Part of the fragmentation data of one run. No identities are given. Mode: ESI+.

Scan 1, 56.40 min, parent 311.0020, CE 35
283.0390:999 282.2136:175 268.9821:355 267.9226:156 248.1450:81 247.0640:628 246.0515:107 244.9921:329 204.9325:172 202.9729:87

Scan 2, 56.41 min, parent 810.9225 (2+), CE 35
1221.4774:76 1165.5687:81 1164.4885:184 793.1046:77 788.5745:97 787.8776:125 736.5569:999 722.5996:137 680.4622:271 679.7930:263

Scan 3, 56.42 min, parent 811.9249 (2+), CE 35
1223.5344:105 1166.4991:168 1165.5042:132 794.1962:130 788.7978:193 737.6575:999 736.8950:585 723.6213:146 681.0543:387 680.3421:373

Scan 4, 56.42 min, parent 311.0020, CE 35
283.0169:999 282.1516:123 268.9913:378 268.0017:131 248.1462:88 247.0790:562 246.0766:100 245.0599:289 204.9757:138 203.0751:76

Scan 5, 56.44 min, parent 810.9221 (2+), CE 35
1165.6000:123 1164.4976:264 793.1537:115 788.5111:165 787.8538:167 737.0020:618 736.3811:999 722.5914:201 680.0773:818 666.0541:241

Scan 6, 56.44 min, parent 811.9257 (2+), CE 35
1166.5811:127 1165.5952:137 794.2004:105 789.0352:238 737.5895:999 736.7156:344 723.5352:121 681.0637:347 680.3825:319 667.1384:101

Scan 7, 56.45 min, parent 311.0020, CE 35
283.0142:999 281.9942:96 268.9539:269 268.0383:102 248.0955:82 247.0480:596 246.0905:92 245.0529:263 205.1154:123 203.0760:79

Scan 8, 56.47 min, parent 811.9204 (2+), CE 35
1166.5522:160 1165.5492:89 788.8312:185 737.4871:999 736.7443:322 723.5714:100 680.9236:467 680.1683:233 667.0438:104 666.2408:90

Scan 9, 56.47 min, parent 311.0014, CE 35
282.9443:999 281.9340:83 269.0019:353 267.9244:112 248.1294:80 247.0628:569 246.1285:105 245.0617:335 205.0616:122 203.0708:80

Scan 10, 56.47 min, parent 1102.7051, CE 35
1084.5479:526 1044.3733:263 892.6005:139 891.7721:86 666.2451:999 665.2714:834 648.3397:267 647.3180:262 486.2940:224 485.2476:193

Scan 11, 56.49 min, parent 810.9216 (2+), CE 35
1221.4749:119 1165.5436:195 1164.4922:288 1065.4348:125 788.0499:314 736.9789:776 736.3115:999 722.6054:239 680.0117:832 666.0596:238

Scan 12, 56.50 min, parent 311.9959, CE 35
284.0126:999 270.0519:470 248.0244:277 247.0911:87 246.0491:584 211.1357:46 210.1058:63 206.0022:97 204.0558:180 177.0650:57

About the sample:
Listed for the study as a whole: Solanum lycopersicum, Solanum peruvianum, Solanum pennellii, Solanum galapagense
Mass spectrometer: LTQ-FT (Thermo Fisher Scientific)
Sample: organism: Solanum lycopersicum; cultivar: Micro-Tom; tissue: fruit
Title: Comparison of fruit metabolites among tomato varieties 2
